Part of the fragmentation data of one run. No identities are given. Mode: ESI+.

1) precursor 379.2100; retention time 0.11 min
m/z 214.9541|999;256.9623|287;232.9624|183;258.9465|143;149.0245|139;172.9450|120;196.9432|116;274.9711|108;319.0000|101;275.0138|90;258.9685|80;154.9324|67;257.0011|64;112.9220|60

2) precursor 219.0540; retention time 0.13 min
m/z 98.9700|999;158.9872|207;159.0235|182;116.9789|60;177.0334|55;176.9952|51;56.9641|35;54.9856|31;71.9494|28;203.1297|22

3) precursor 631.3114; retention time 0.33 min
m/z 433.1835|999;217.0954|858;345.1248|700;173.0699|586;155.0606|507;605.2474|485;389.1573|296;604.7574|221;477.2097|215;424.1747|212;316.1315|175;208.0872|161;549.7424|151;613.7539|149

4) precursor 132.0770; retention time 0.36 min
m/z 90.0519|999;86.0934|243;114.0611|81;87.0510|42;115.0456|38;69.0661|27;69.0443|25;87.0756|24

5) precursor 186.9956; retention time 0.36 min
m/z 104.9928|999;112.8956|341;186.9953|253

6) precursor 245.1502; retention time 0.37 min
m/z 112.8956|999;80.9486|214;104.9934|163;139.1114|118;227.1394|97;186.9928|59;69.0719|58;61.0426|48;162.9520|48;157.1198|43;156.1395|42;184.1355|40;111.1177|39;227.1865|32

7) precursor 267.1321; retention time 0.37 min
m/z 267.1308|999;250.1029|317;168.9485|126;114.8951|110;112.8957|94;223.1459|84;150.9779|76;150.9829|43;226.0462|42;192.9668|29;166.9476|27;166.0539|18;163.1134|18;83.0186|13

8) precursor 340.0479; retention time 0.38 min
m/z 241.9957|999;208.0086|682;266.0002|629;112.8955|617;176.0074|348;176.0762|318;176.0644|318;258.0002|217;114.8946|199;257.9843|163;191.9809|156;181.9631|114;263.9549|110;242.0849|105

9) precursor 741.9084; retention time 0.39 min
m/z 292.8725|999;136.9393|894;643.9144|799;294.8699|620;643.8602|596;114.8930|509;316.9252|493;270.8246|456;508.7493|455;268.8286|413;234.9122|405;545.9180|353;218.9404|348;266.0111|342

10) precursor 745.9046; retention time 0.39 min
m/z 292.8759|999;745.9128|966;647.7722|764;565.7632|663;294.8767|543;234.9144|452;210.8712|335;647.8599|327;467.7816|313;548.7864|295;114.8925|287;136.9411|285;450.8007|279;318.9273|277

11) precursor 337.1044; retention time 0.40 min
m/z 337.1048|999;138.9376|456;236.9138|261;238.9124|186;136.9388|124;112.8943|89;140.9379|64;114.8922|63;254.8568|62;277.0594|31;180.9677|29;96.9333|24;262.7598|21;96.9212|19

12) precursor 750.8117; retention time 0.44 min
m/z 750.8091|999;570.8350|938;292.8749|829;472.8508|673;554.8740|396;456.8853|335;652.8357|286;586.8116|258;652.9462|229;594.8873|218;316.9131|209;276.9056|196;136.9371|189;234.9180|185

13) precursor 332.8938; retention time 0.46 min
m/z 136.9397|999;234.9160|810;332.8943|214;176.8746|22

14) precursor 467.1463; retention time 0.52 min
m/z 467.1446|999;450.1513|249;409.1649|193;347.0875|155;394.0858|96;393.0872|96;365.0994|77;407.1166|69;347.0736|58;407.1579|31;112.8973|31;450.3244|28;338.0227|28;136.9413|28

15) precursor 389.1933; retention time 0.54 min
m/z 105.0706|999;106.0737|475;371.1824|161;107.0775|151;121.0664|132;122.0678|65;269.1334|55;283.1028|54;123.0746|52;329.1938|41;119.0465|35;329.1144|33;147.0669|31;162.9019|29

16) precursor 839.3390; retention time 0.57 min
m/z 453.1658|999;425.1353|286;839.3358|100

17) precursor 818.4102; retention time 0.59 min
m/z 415.2107|999;432.2366|492;387.1793|235;818.4042|212;404.2054|135;119.0865|111;281.1371|63;135.0812|27

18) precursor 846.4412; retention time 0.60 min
m/z 415.2101|999;432.2365|421;846.4357|160;119.0870|129;281.1392|100;135.0818|44;295.1176|26;397.2008|26

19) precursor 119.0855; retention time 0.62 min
m/z 119.0875|999;91.0568|409;77.0409|197;59.0523|187;103.0565|133;117.0714|112;65.0419|99;115.0540|98;104.0629|86;78.0483|73;93.0726|52;51.0275|52;79.0581|27;78.0579|15

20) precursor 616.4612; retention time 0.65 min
m/z 616.4589|999;599.4338|238;175.1334|60;233.1738|49;117.0917|47;557.1606|45;59.0533|31;407.2956|20;415.2055|19;291.2173|15;415.2646|14;231.1552|14;349.2544|13;614.4877|12

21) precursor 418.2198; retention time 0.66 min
m/z 418.2213|999;119.0867|596;120.0903|566;121.0932|166;231.1013|69;383.2493|59;136.0842|57;135.0811|55;137.0906|38;267.1205|31;383.1402|30;296.1172|26;121.1076|24;107.0811|24

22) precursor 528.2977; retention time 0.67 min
m/z 415.2117|999;119.0876|450;528.2920|402;135.0814|188;327.2057|145;511.3911|110;281.1400|75;295.1205|42;454.1700|35;89.0620|29;263.1288|26;114.0918|26;129.0553|23

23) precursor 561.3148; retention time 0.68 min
m/z 561.3187|999;147.1143|604;543.3302|444;130.0858|189;184.0725|107;415.2110|44;84.0819|34;501.1282|28;147.0758|27;130.0506|25;175.1227|22;104.1093|19;147.0832|17;185.0729|16

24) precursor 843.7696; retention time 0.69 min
m/z 453.1658|999;455.1698|135;457.1758|100;429.2108|85;393.2314|84;429.2940|73;454.1725|69;432.2399|68;456.1646|65;415.2058|60;411.2459|48;456.1794|38;428.2071|36;412.2261|36

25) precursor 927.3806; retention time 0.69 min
m/z 513.1795|999;927.3853|480;867.3708|116;453.1645|110;513.1246|26

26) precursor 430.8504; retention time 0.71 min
m/z 133.0652|999;413.1933|755;119.0862|690;395.2936|556;297.1377|537;415.2090|486;279.1222|482;135.0798|479;320.9219|460;414.1966|336;263.1344|208;177.1293|171;208.9537|159;151.0714|158

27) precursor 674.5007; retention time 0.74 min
m/z 674.5013|999;614.1780|365;657.4709|179;415.2082|39;175.1337|38;117.0916|33;459.2777|29;233.1715|28;555.1718|25;432.2399|23;59.0519|17;291.2148|16;283.1776|16;616.1773|14

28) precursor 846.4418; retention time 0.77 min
m/z 415.2110|999;432.2376|318;846.4382|120;119.0872|100;281.1393|69;135.0817|29

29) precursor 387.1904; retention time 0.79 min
m/z 387.1931|999;331.1306|889;370.1857|839;314.1229|504;175.0158|317;313.1225|168;275.0688|116;231.0789|69;83.0513|50;227.0495|42;258.0617|40;105.0708|37;257.0594|34;369.1839|34

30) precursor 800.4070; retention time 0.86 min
m/z 415.2115|999;369.1821|507;432.2384|277;386.2086|246;800.4100|199;313.1220|104;119.0866|97;281.1390|63;135.0810|28

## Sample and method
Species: Rattus norvegicus
Study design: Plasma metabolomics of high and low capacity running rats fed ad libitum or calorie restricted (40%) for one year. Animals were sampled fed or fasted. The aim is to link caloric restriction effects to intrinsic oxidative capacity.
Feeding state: Fed
Material: plasma
Time: 52 weeks of diet
Treatment: caloric restriction 40%
Genotype: low capacity runner
Method: reversed phase LC-QTOF
Project: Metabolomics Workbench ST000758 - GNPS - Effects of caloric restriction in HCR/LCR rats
